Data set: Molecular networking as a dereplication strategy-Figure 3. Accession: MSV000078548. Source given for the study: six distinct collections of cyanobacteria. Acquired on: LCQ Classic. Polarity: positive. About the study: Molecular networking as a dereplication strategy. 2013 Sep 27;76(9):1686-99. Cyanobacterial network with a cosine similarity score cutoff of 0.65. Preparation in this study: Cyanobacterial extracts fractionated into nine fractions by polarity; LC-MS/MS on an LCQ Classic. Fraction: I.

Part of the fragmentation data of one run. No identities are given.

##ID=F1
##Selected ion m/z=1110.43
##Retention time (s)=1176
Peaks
765.14, 8.0
865.25, 2.5
867.24, 2.1
949.38, 2.8
967.33, 4.4
978.33, 7.3
1011.25, 3.8
1038.44, 4.3
1048.40, 5.2
1064.35, 2.1
1066.33, 100.0
1082.30, 10.0
1092.36, 14.2
1110.32, 17.7
END

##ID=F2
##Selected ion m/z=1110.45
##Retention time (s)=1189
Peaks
765.15, 6.6
865.30, 2.9
867.39, 2.7
967.25, 3.4
978.39, 9.0
1011.10, 2.3
1038.34, 3.3
1048.36, 4.5
1066.32, 100.0
1082.33, 9.3
1092.27, 14.0
1110.33, 18.1
END

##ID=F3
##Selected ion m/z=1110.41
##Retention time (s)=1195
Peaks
593.20, 2.2
739.21, 2.4
765.15, 6.4
865.25, 4.1
965.27, 2.5
967.30, 4.4
978.31, 7.6
1011.24, 3.3
1048.32, 6.3
1066.32, 100.0
1082.36, 9.3
1092.32, 11.6
1110.41, 19.5
END

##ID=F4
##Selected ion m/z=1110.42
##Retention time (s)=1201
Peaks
765.27, 5.2
865.17, 3.4
866.91, 2.1
923.23, 2.3
934.17, 2.1
949.14, 2.5
967.30, 4.4
978.34, 8.7
1011.11, 2.4
1038.39, 3.9
1048.25, 4.6
1066.37, 100.0
1082.27, 10.4
1092.32, 15.2
1110.31, 18.5
END

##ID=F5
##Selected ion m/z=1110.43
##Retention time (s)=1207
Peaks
593.20, 2.6
739.18, 3.3
765.20, 6.3
865.21, 4.1
867.17, 2.2
949.24, 2.2
965.35, 2.8
978.29, 10.6
1011.09, 2.1
1038.37, 2.5
1048.30, 5.5
1064.43, 2.2
1066.31, 100.0
1076.24, 2.1
1082.35, 9.0
1092.30, 13.8
1110.31, 17.9
END

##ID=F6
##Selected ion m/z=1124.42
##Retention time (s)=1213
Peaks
779.22, 8.4
881.27, 3.0
963.23, 2.1
992.30, 7.1
1052.42, 3.2
1062.39, 4.1
1080.37, 100.0
1096.38, 7.6
1106.36, 16.5
1124.35, 18.8
END

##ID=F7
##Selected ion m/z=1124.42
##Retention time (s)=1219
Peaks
607.32, 2.0
779.24, 5.2
879.22, 2.0
881.34, 4.0
981.33, 2.7
992.40, 6.6
1025.34, 2.4
1052.41, 2.2
1062.38, 3.8
1080.39, 100.0
1081.41, 4.5
1096.37, 9.9
1106.31, 12.5
1124.31, 10.8
END

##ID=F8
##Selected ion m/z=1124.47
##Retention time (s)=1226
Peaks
779.22, 5.5
879.24, 2.5
881.21, 2.7
979.38, 2.1
981.20, 4.5
992.42, 7.1
1025.19, 3.0
1062.32, 4.5
1080.36, 100.0
1096.40, 7.8
1106.32, 15.2
1124.36, 24.6
END

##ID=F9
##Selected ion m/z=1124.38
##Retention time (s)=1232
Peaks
607.19, 2.4
779.08, 5.3
879.25, 3.7
881.19, 2.4
992.28, 6.1
1025.37, 2.5
1052.44, 2.3
1062.33, 3.7
1080.38, 100.0
1096.33, 8.1
1106.32, 17.2
1124.37, 16.2
END

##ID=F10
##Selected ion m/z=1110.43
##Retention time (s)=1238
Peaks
765.21, 3.1
779.19, 3.6
865.21, 5.2
867.21, 3.3
923.26, 3.2
967.27, 4.6
978.32, 6.6
1011.38, 2.8
1038.34, 3.6
1048.32, 6.3
1051.33, 2.6
1066.34, 100.0
1076.28, 2.1
1080.48, 4.5
1082.36, 15.5
1092.27, 20.7
1110.33, 30.3
END

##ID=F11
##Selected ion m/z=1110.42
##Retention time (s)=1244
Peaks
765.15, 2.8
779.11, 3.9
865.11, 3.3
867.27, 3.6
923.32, 2.6
967.25, 5.0
978.40, 6.9
983.32, 2.3
1011.15, 5.0
1048.38, 5.1
1066.33, 100.0
1082.30, 11.6
1092.31, 14.6
1110.30, 38.9
END

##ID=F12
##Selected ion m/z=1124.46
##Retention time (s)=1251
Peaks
753.22, 2.1
779.18, 7.9
879.19, 3.5
881.24, 3.0
948.20, 2.2
963.33, 2.8
981.24, 5.1
992.29, 9.8
1025.20, 3.3
1052.44, 3.2
1062.36, 6.2
1080.38, 100.0
1096.29, 9.7
1106.28, 16.9
1124.36, 22.1
END

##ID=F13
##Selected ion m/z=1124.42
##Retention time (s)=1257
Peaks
607.25, 2.1
779.19, 8.2
879.38, 3.8
881.20, 2.9
937.26, 2.9
981.31, 5.2
992.39, 8.0
1025.22, 3.7
1052.40, 3.9
1062.40, 6.5
1080.31, 100.0
1096.33, 10.0
1106.30, 12.2
1124.35, 17.1
END

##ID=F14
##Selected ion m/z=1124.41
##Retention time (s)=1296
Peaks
779.19, 6.5
879.21, 4.9
881.28, 5.4
937.31, 2.3
948.37, 2.2
981.32, 3.8
992.38, 5.7
1025.27, 3.4
1062.30, 5.2
1080.32, 100.0
1096.38, 7.3
1106.27, 12.9
1124.36, 14.4
END

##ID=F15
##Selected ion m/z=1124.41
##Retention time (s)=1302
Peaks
779.18, 5.8
879.25, 4.0
881.30, 2.4
937.28, 3.4
979.40, 3.0
981.25, 4.8
992.30, 10.7
1007.26, 2.3
1025.20, 4.9
1052.30, 2.6
1062.36, 8.1
1080.36, 100.0
1096.28, 5.4
1106.34, 14.7
1124.33, 15.2
END

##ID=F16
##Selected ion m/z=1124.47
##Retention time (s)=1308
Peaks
779.24, 5.5
879.19, 3.1
881.22, 2.9
948.31, 2.4
963.37, 2.7
981.28, 5.3
992.34, 9.9
1052.40, 3.1
1062.44, 5.5
1080.37, 100.0
1096.33, 10.1
1106.31, 10.5
1124.32, 24.2
END

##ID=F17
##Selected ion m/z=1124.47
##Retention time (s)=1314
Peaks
607.29, 2.6
779.15, 9.7
782.07, 2.5
879.30, 3.9
881.17, 4.9
937.26, 2.1
980.81, 2.4
992.31, 6.9
1025.30, 3.9
1062.36, 8.0
1078.39, 3.0
1079.73, 3.8
1080.38, 100.0
1081.37, 7.6
1096.34, 12.5
1106.36, 18.5
1124.34, 39.9
END

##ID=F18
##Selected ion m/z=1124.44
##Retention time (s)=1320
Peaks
779.33, 7.8
879.34, 2.5
881.42, 4.7
948.42, 2.0
981.40, 3.6
992.39, 8.6
1025.21, 2.6
1052.40, 2.6
1062.41, 6.4
1078.56, 2.5
1080.41, 100.0
1081.36, 22.8
1096.35, 10.0
1097.41, 2.0
1106.41, 13.7
1107.37, 2.1
1124.32, 15.5
END

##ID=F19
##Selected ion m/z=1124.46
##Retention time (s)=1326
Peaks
779.23, 6.8
879.33, 3.8
881.31, 4.8
981.26, 3.3
992.35, 7.1
1025.22, 3.6
1052.37, 2.5
1062.37, 7.5
1080.36, 100.0
1096.35, 9.6
1106.33, 13.0
1124.35, 19.6
END

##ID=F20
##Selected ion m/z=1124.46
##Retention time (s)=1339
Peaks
779.19, 8.8
879.24, 5.5
881.26, 2.9
937.21, 3.2
963.22, 2.1
981.27, 4.3
992.31, 7.4
1025.12, 3.9
1052.25, 2.9
1062.38, 7.4
1078.31, 2.5
1080.34, 100.0
1096.31, 12.4
1106.32, 13.9
1124.36, 25.4
END

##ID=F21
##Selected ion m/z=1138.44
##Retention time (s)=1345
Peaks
767.20, 2.7
793.25, 7.2
893.24, 3.4
895.21, 4.7
951.34, 2.2
993.40, 2.3
995.30, 3.6
1006.34, 12.7
1076.27, 8.2
1094.37, 100.0
1110.27, 7.5
1120.35, 17.1
1138.39, 21.0
END

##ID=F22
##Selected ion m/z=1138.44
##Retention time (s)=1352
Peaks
793.17, 7.0
893.11, 2.3
895.21, 2.4
977.30, 2.1
995.31, 2.6
1006.35, 10.1
1039.37, 2.4
1076.32, 5.8
1092.38, 2.1
1094.37, 100.0
1110.36, 7.8
1120.36, 14.9
1138.39, 22.2
END

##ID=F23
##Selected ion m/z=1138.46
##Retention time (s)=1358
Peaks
621.18, 2.8
767.30, 2.3
779.23, 2.4
793.26, 4.9
893.26, 3.4
895.31, 4.0
993.39, 2.3
995.31, 2.6
1006.36, 8.5
1039.26, 2.1
1066.45, 3.5
1076.32, 6.2
1092.48, 2.1
1094.36, 100.0
1110.34, 8.0
1120.26, 15.0
1138.39, 19.3
END

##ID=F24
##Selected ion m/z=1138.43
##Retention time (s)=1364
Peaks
767.21, 2.3
779.24, 2.6
793.22, 8.2
893.27, 2.5
895.24, 2.9
977.29, 2.5
993.36, 2.6
995.25, 3.1
1006.35, 9.9
1076.35, 6.4
1094.36, 100.0
1110.40, 7.9
1120.31, 15.0
1138.39, 21.8
END

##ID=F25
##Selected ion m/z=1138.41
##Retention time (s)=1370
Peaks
621.30, 2.2
793.23, 5.3
893.27, 2.6
895.44, 2.0
995.41, 3.1
1006.30, 6.3
1039.23, 3.3
1066.44, 2.2
1076.31, 5.6
1094.39, 100.0
1110.37, 8.4
1120.35, 13.4
1138.37, 24.1
END

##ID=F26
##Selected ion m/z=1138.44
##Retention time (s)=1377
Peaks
779.15, 2.6
793.18, 4.4
895.33, 2.4
995.30, 2.5
1006.37, 6.8
1039.27, 2.7
1066.42, 2.7
1076.41, 6.1
1094.39, 100.0
1110.42, 12.2
1120.32, 14.3
1138.37, 23.2
END

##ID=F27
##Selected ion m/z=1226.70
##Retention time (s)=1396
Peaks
1080.76, 2.3
1081.83, 0.6
1099.49, 1.3
1226.70, 100.0
END

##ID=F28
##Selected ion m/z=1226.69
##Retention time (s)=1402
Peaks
1080.75, 1.9
1226.67, 100.0
END

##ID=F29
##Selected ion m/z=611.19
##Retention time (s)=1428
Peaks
537.28, 21.7
538.17, 15.8
551.23, 5.7
565.20, 20.2
567.22, 100.0
579.09, 4.0
593.16, 2.2
611.14, 23.4
END

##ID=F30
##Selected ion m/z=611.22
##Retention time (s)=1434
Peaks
537.31, 31.1
538.17, 20.2
551.20, 5.7
565.23, 21.1
567.23, 100.0
579.18, 3.6
611.11, 29.3
END

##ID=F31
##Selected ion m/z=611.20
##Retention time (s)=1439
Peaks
493.22, 2.3
537.29, 24.9
538.23, 17.0
551.24, 4.9
565.18, 16.9
567.24, 100.0
579.05, 2.1
611.13, 31.6
END

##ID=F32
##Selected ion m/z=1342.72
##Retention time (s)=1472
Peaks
1196.79, 2.5
1197.70, 1.7
1341.20, 0.7
1342.80, 100.0
END

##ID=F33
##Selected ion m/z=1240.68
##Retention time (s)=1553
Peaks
1094.77, 1.8
1095.89, 1.1
1240.68, 100.0
END

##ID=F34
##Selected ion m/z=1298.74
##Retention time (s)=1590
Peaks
1152.82, 2.0
1153.80, 1.0
1298.73, 100.0
END

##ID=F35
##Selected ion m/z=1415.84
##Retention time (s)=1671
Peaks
1268.92, 0.9
1270.87, 1.0
1414.24, 3.5
1415.87, 100.0
END

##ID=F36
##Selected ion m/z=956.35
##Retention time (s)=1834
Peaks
424.01, 3.5
507.10, 3.6
508.04, 4.1
538.03, 10.3
539.07, 12.2
539.87, 3.4
570.83, 8.5
603.19, 4.1
635.15, 3.1
667.19, 4.2
668.25, 6.1
676.21, 4.0
699.05, 5.6
764.07, 5.4
776.93, 4.0
796.05, 3.9
797.03, 3.2
808.89, 3.6
828.44, 4.2
858.44, 3.4
859.31, 3.6
860.18, 10.9
874.02, 3.3
892.34, 13.7
906.24, 4.3
923.39, 15.9
924.28, 100.0
937.37, 5.0
END

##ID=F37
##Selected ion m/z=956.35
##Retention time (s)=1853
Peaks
540.12, 3.0
572.18, 2.9
604.15, 2.5
650.22, 2.7
668.19, 10.7
669.12, 2.7
733.09, 2.8
764.28, 3.9
796.16, 2.3
828.13, 6.4
842.03, 6.0
860.26, 6.0
874.35, 2.3
892.22, 16.9
906.18, 3.5
924.31, 100.0
938.23, 4.0
END

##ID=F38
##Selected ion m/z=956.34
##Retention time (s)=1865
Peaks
455.98, 2.2
465.75, 2.6
507.98, 2.5
539.48, 2.2
540.34, 2.2
543.77, 4.6
572.20, 11.5
579.77, 3.6
592.08, 5.7
603.63, 6.1
668.16, 7.7
699.86, 4.4
708.11, 4.0
778.15, 6.2
796.26, 7.8
828.11, 6.2
860.23, 13.6
873.64, 3.4
892.28, 29.7
906.24, 2.9
924.30, 100.0
938.17, 2.7
END

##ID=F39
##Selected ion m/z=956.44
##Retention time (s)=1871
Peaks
507.97, 4.0
540.14, 5.4
572.16, 2.7
603.99, 2.3
668.15, 6.0
700.15, 2.9
701.22, 3.1
733.45, 2.3
796.10, 4.9
828.35, 3.9
860.17, 10.7
874.36, 2.6
891.63, 2.9
892.28, 24.4
906.17, 6.8
924.25, 100.0
938.43, 6.1
END

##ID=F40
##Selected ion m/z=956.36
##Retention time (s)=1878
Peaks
508.25, 4.8
540.11, 4.1
565.94, 6.5
602.70, 2.2
603.99, 4.1
636.95, 3.1
668.22, 8.8
708.08, 4.0
732.01, 3.4
765.20, 2.8
796.22, 3.7
810.08, 2.3
827.75, 5.2
828.47, 5.8
842.25, 6.2
860.14, 9.7
892.28, 18.9
906.08, 5.9
924.31, 100.0
938.49, 3.2
956.37, 12.2
END

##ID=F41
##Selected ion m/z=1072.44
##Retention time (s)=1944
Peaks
517.13, 10.4
1072.21, 100.0
1072.82, 29.2
END

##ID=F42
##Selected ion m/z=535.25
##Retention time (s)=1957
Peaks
447.30, 0.9
449.35, 0.6
463.19, 0.6
506.44, 1.2
507.25, 10.9
508.26, 5.4
517.30, 2.5
521.33, 1.4
535.24, 100.0
END

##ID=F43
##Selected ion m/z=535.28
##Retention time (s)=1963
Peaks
435.26, 0.8
436.19, 0.6
463.04, 1.4
464.05, 0.7
506.22, 0.6
507.26, 12.6
508.24, 4.7
517.20, 1.1
518.35, 0.7
521.27, 0.6
535.23, 100.0
END

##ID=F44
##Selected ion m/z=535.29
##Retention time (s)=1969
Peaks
435.39, 1.0
436.24, 0.5
447.26, 0.7
462.23, 1.0
463.27, 0.6
489.09, 0.8
507.19, 11.2
508.17, 4.0
517.09, 2.0
518.31, 1.3
521.31, 0.8
535.22, 100.0
END

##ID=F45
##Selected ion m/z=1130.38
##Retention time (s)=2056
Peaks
822.67, 7.7
852.13, 15.0
874.36, 8.5
1010.24, 3.3
1097.98, 5.6
1098.72, 2.3
1099.57, 9.8
1130.58, 100.0
END

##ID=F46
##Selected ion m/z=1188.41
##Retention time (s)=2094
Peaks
763.17, 3.4
1127.89, 4.5
1188.53, 100.0
END

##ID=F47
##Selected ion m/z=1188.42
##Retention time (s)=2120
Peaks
964.31, 3.4
1125.18, 5.9
1138.47, 5.0
1158.36, 8.9
1188.61, 100.0
END

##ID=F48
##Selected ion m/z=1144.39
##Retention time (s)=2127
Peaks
519.29, 13.2
542.31, 6.6
797.17, 2.1
799.19, 4.8
854.19, 2.5
990.97, 10.6
1032.20, 2.5
1066.08, 5.4
1084.62, 7.3
1108.19, 4.5
1114.75, 4.2
1144.30, 100.0
END

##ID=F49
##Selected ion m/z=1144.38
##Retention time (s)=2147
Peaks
774.41, 10.6
806.47, 6.2
860.93, 5.3
898.27, 10.2
1114.12, 4.7
1144.59, 100.0
END

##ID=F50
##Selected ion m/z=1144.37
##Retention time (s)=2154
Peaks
616.13, 5.5
626.25, 2.6
859.03, 10.1
964.24, 4.0
1031.75, 2.1
1056.21, 4.4
1066.39, 4.5
1099.42, 18.9
1126.53, 10.8
1144.02, 100.0
1144.63, 90.3
END

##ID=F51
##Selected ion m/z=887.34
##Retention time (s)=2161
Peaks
591.06, 100.0
607.13, 8.6
608.11, 5.8
609.11, 39.8
869.11, 54.2
END
